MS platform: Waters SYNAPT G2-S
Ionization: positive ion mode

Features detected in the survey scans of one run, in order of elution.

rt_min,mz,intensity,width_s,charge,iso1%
0.99,136.9399,2.6e2,48,-,-
0.99,175.1337,2.6e2,28,-,-
1.97,195.1219,1.4e3,25,-,-
1.97,593.3644,1.2e3,21,-,-
1.97,417.2602,8.7e2,17,-,-
2.03,316.2120,1.5e3,21,-,-
2.03,798.5572,9.7e2,46,-,-
2.03,528.4070,9.6e2,21,-,-
2.09,723.5058,7.2e2,29,-,-
2.17,788.5138,1.3e3,25,-,-
2.17,824.5368,1.1e3,41,-,-
2.17,822.5680,9.4e2,58,-,-
2.17,806.5045,8.7e2,25,-,-
2.17,726.2289,8.1e2,41,-,-
2.17,326.9669,7.8e2,25,-,-
2.23,816.6262,1.4e3,41,-,-
2.23,149.0237,1.3e3,254,-,-
2.23,755.5390,1.0e3,29,-,-
2.23,538.1614,9.4e2,144,-,-
2.23,794.5753,9.1e2,33,-,-
2.23,660.4846,6.3e2,21,-,-
2.23,837.2361,5.9e2,33,-,-
2.23,327.0767,5.5e2,24,-,-
2.23,166.1588,5.1e2,24,-,-
2.31,818.5720,1.1e3,25,-,-
2.31,349.1851,1.1e3,49,-,-
2.31,770.5727,1.0e3,37,-,-
2.31,794.5178,1.0e3,25,-,-
2.31,591.3568,8.6e2,29,-,-
2.31,195.1577,7.1e2,41,-,-
2.37,725.2278,1.4e3,45,-,-
2.37,823.5285,9.5e2,46,-,-
2.37,821.5847,9.4e2,22,-,-
2.37,826.5323,8.2e2,24,-,-
2.37,822.7492,8.0e2,45,-,-
2.37,606.3703,7.7e2,66,-,-
2.37,733.5596,7.0e2,33,-,-
2.37,650.4312,5.8e2,37,-,-
2.45,767.5405,1.4e3,58,-,-
2.45,802.4833,1.2e3,37,-,-
